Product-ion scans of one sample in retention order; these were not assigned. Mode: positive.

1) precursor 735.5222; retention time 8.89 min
mz,intensity
735.5201,999
184.0737,53
637.4720,39
733.4318,34
599.5067,32
289.1822,28
732.4716,28
639.5046,26
467.3819,26
169.0438,25

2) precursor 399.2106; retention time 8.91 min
mz,intensity
399.2114,999
311.2935,409
312.3007,146
115.9592,139
133.9700,108
156.1370,99
117.9607,96
283.2629,63
168.1017,61

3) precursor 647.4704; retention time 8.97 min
mz,intensity
647.4698,999
547.3965,112
264.2703,111
551.4498,78
645.3672,69
184.0709,62
347.1860,55

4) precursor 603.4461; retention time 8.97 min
mz,intensity
603.4432,999
505.3879,51
601.3505,24
507.4037,21
301.2076,18

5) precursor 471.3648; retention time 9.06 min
mz,intensity
471.3651,999
219.1002,54
251.0487,53
469.3578,49
212.9481,49

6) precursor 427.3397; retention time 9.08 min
mz,intensity
427.3414,999
311.2936,121
425.2886,62

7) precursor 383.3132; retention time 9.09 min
mz,intensity
383.3123,999
381.3319,82
135.1168,73
301.1820,59
97.1025,51
179.0708,46
129.0513,44
114.0920,40
83.0854,37
123.0444,35

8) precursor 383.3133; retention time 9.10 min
mz,intensity
383.3139,999
381.3316,105
381.1792,82
129.0491,76
338.3421,62
301.1828,53
128.1059,45
197.0812,38
163.1507,38
179.0737,38

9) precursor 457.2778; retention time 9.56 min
mz,intensity
457.2764,999
455.3353,43
197.0781,37
269.1358,30
209.0813,27
123.0419,27

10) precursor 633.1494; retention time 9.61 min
mz,intensity
633.1504,999
357.0689,80
356.0702,46
355.0693,45
223.0657,39
225.0591,29
285.0086,28
631.4435,23
301.0615,21
358.0695,19

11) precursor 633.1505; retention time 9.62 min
mz,intensity
633.1489,999
357.0706,81
223.0630,59
355.0667,42
287.0080,39
299.0636,39
301.0604,37
281.0522,32
285.0115,30
356.0730,27

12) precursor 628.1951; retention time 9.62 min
mz,intensity
355.0703,999
356.0699,480
223.0637,405
299.0631,382
285.0104,347
225.0437,252
371.1003,177
357.0686,168
266.9996,165
281.0516,155

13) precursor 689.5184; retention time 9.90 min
mz,intensity
689.5173,999
575.4980,134
576.5070,91
589.5137,71
597.4877,59
135.1143,56
591.4905,55
595.4720,54
573.4884,46
313.2716,40

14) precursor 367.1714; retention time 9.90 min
mz,intensity
101.0585,999
129.0545,694
365.1871,537
123.0411,458
145.1002,371
324.3284,359

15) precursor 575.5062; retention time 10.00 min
mz,intensity
573.4969,999
575.5106,533
109.1005,87
95.0875,86
123.0406,67
251.0878,39
121.0639,36
121.1018,35
255.1193,35
137.0576,35

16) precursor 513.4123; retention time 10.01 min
mz,intensity
513.4131,999
123.0426,75
137.0584,56
197.0783,52
237.1088,48
165.0510,47
372.1221,37

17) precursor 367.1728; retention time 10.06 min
mz,intensity
123.0418,999
324.3236,804
365.1353,804
367.1697,597
179.0683,591
177.0871,573
237.1081,455
107.0852,449

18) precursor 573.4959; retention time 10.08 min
mz,intensity
573.4972,999
571.4536,35
237.1073,22
95.0840,21
123.1184,19
137.1309,15
109.1034,15
571.3624,15
475.3317,13
161.1315,13

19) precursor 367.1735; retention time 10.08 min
mz,intensity
184.8894,999
237.1113,913
365.1887,879
123.0427,817
324.3237,765
165.0548,628
181.0837,514
101.0584,485
209.0758,468
307.1496,434

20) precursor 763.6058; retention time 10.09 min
mz,intensity
393.2985,999
394.3011,250
184.0720,197
164.0093,54
761.3994,45
120.9663,41
669.4591,31
760.5870,30
123.0413,29
185.0795,29

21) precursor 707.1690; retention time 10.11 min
mz,intensity
707.1671,999
293.2122,77
357.0687,68
606.4774,52
356.0692,50
355.0690,48
358.0657,37
223.0670,34
301.0616,28
294.2117,28

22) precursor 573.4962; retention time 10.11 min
mz,intensity
573.4960,999
571.4659,55
81.0710,52
181.0839,50
123.0393,29
263.2412,22
223.0983,21
133.1000,20

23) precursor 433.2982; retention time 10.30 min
mz,intensity
179.0006,999
194.9951,904
229.0004,690
197.0112,660
213.0069,573
180.9806,555
164.9868,494
198.9922,366
433.2927,347
214.9863,314

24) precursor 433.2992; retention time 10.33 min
mz,intensity
179.0005,999
194.9957,743
229.0011,625
197.0111,574
213.0067,521
164.9850,418
210.9908,393
180.9809,388
214.9862,367
198.9911,327

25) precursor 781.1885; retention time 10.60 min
mz,intensity
781.1879,999
355.0688,118
357.0661,105
299.0628,69
356.0714,61
359.0310,57
373.1007,43
361.0240,40
285.0105,38
223.0659,37

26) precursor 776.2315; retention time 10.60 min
mz,intensity
355.0695,999
356.0700,355
371.1004,343
359.0282,340
223.0630,291
299.0619,277
429.0888,266
357.0677,180
285.0094,164
281.0510,155

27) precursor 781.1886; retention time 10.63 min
mz,intensity
781.1879,999
355.0703,183
357.0684,124
356.0702,87
184.0718,71
373.0979,68
372.1011,61
301.0598,57
295.1531,56
223.0627,54

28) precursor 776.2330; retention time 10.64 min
mz,intensity
355.0685,999
356.0754,498
223.0647,451
299.0623,351
429.0860,308
285.0079,289
357.0696,280
371.0992,248
281.0535,240
341.0209,218

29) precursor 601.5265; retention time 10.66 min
mz,intensity
601.5276,999
599.4393,35
137.0560,34
237.1035,34
598.6287,32
599.3489,26
253.1030,22
195.1035,20
311.1852,19
557.5036,18

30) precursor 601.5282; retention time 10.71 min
mz,intensity
601.5273,999
599.4968,143
598.6266,48
95.0859,41
329.1572,34
599.3676,33
235.0989,31
557.4991,29
599.3419,27
237.1082,26

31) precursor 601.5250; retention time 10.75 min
mz,intensity
601.5275,999
599.5013,164
599.4548,66
501.3556,51
598.6298,45
310.3074,34
107.0867,33
137.0577,33
329.1532,32
135.1149,31

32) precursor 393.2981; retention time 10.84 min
mz,intensity
393.2961,999
391.2052,208
335.1824,96
193.0870,68
391.1570,57
163.0768,56
221.0770,55
333.1701,53
223.0949,51
235.1322,51

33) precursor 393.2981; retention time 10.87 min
mz,intensity
393.2965,999
281.1741,162
391.2029,128
333.1710,99
379.3129,88
195.0993,63
123.0410,63
235.1337,62
249.1121,51
181.0855,51

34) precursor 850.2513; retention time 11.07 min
mz,intensity
355.0707,999
371.0998,368
356.0724,353
299.0631,268
359.0300,248
223.0643,239
429.0907,234
357.0682,221
281.0507,151
285.0092,145

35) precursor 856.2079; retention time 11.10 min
mz,intensity
856.2054,999
355.0687,336
223.0628,163
357.0665,159
299.0666,158
356.0710,134
359.0224,96
358.0651,95
269.0010,77
300.0632,71

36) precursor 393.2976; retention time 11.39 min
mz,intensity
393.2962,999
391.2416,141
281.1730,122
391.1940,95
333.2105,83
237.1083,80
317.1740,69
221.1110,67
223.0930,67
193.0834,65

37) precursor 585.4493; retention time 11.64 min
mz,intensity
585.4490,999
529.3865,49
197.0777,41
123.0411,39
217.1022,27
583.2735,26
583.3389,25
195.0986,25
582.3642,23
530.3881,22

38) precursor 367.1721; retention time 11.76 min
mz,intensity
237.1098,999
365.1944,952
307.1475,642
367.1731,582
365.1528,570
165.0537,485
251.1245,468
193.0819,425
209.0811,421
293.1325,391

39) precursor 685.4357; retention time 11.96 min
mz,intensity
685.4358,999

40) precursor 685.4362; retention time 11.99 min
mz,intensity
685.4353,999

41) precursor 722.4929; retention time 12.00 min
mz,intensity
685.4356,999
686.4389,293
551.3291,100
607.3929,85
495.2675,78
663.4518,63
552.3311,42
608.3923,41
664.4631,40
496.2710,26

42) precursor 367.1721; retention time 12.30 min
mz,intensity
293.1375,999
179.0687,986
237.1099,986
367.1706,900
181.0827,834
365.1653,807
123.0416,800
193.0807,780
235.1293,635
249.1056,576

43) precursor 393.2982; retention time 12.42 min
mz,intensity
393.2961,999
335.1841,121
391.2059,110
277.1423,90
391.1721,79
209.0795,72
281.1772,72
267.1585,69
193.0845,58
334.1701,50

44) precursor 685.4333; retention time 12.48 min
mz,intensity
685.4348,999
683.4388,169
181.0846,103
209.0786,99
381.1818,83
237.1076,81
193.0881,80
123.0435,71
323.1458,55
310.1718,53

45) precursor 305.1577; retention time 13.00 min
mz,intensity
305.1574,999
303.1416,135
303.1757,42
303.3075,33

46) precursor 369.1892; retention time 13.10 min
mz,intensity
369.1897,999
237.1060,958
123.0426,681
367.2117,652
223.0927,514
295.1472,387
367.2469,383
179.0678,343
129.0571,318
197.0773,310

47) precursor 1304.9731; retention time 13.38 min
mz,intensity
701.9619,999
703.9615,413
711.9547,223
683.9509,202
1304.9716,162
702.9634,141
713.9547,90
685.9522,71
704.9628,56
684.9445,39

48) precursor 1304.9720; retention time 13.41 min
mz,intensity
701.9618,999
703.9597,464
683.9501,263
1304.9747,210
702.9601,169
711.9584,150
713.9549,87
685.9533,86
704.9677,56
681.9545,35

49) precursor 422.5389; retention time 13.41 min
mz,intensity
131.0025,999
149.0128,615
112.9915,273
232.9275,205
98.9751,175
167.0229,162
132.0065,124
170.9282,120
313.2015,120
86.9790,108

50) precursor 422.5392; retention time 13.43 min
mz,intensity
131.0015,999
149.0128,626
112.9918,164
167.0245,160
289.9489,128
331.9507,113
248.9001,107
393.9692,85
186.9228,83
132.0065,79

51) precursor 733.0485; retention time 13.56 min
mz,intensity
644.0121,999
622.0312,422
131.0018,150
645.0162,110
115.0369,106
377.0185,100
149.0123,86
623.0341,73
602.0317,44
386.0255,30

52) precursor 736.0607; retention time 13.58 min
mz,intensity
644.0108,999
622.0304,380
645.0128,165
377.0176,123
131.0012,110
115.0359,103
602.0201,75
149.0113,69
623.0344,65
167.0244,37

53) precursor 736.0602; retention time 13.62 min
mz,intensity
644.0096,999
622.0273,466
131.0014,238
645.0092,135
115.0380,122
149.0115,100
623.0309,87
377.0127,65
100.9912,51
646.0098,43

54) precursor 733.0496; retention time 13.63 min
mz,intensity
644.0110,999
622.0267,583
377.0167,175
131.0013,148
115.0358,125
645.0071,86
623.0393,82
386.0207,68
149.0119,65
602.0236,48

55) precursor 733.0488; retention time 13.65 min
mz,intensity
644.0111,999
622.0301,515
377.0165,209
131.0011,189
149.0116,143
115.0387,142
623.0336,104
645.0158,54
602.0256,47
112.9904,28

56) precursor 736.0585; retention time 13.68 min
mz,intensity
644.0104,999
622.0278,369
645.0124,168
131.0016,109
115.0364,100
149.0123,93
623.0324,89
377.0174,68
646.0189,42
602.0246,36

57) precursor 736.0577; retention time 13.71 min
mz,intensity
644.0117,999
622.0273,260
131.0012,124
645.0121,110
115.0366,72
149.0108,71
377.0138,62
623.0233,47
602.0190,36
646.0161,27

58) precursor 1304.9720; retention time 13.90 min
mz,intensity
701.9617,999
703.9626,362
1304.9690,235
683.9506,197
711.9532,179
685.9468,112
702.9632,110
713.9611,99
704.9593,68
712.9613,45

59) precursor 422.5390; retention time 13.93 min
mz,intensity
131.0007,999
149.0121,329
393.9713,110
98.9751,89
339.1989,85
112.9906,79
86.9744,77
254.9294,72
289.9490,70
120.9772,67

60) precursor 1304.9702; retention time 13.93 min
mz,intensity
701.9607,999
703.9583,482
711.9597,229
683.9461,228
1304.9663,218
702.9631,155
713.9519,74
704.9654,64
685.9581,55
684.9564,39

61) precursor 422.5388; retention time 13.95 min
mz,intensity
131.0018,999
149.0114,483
167.0228,173
112.9899,109
415.9680,88
393.9670,87
98.9765,66
290.0060,61
337.1794,61
289.9420,56

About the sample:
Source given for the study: food metagenome
Mass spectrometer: maXis
Preparation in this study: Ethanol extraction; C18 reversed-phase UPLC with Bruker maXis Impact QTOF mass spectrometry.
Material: food
Extract: ethanol
Method: C18 RP-UPLC, Bruker maXis Impact QTOF
Data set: ONR - Human Diet - QTOF
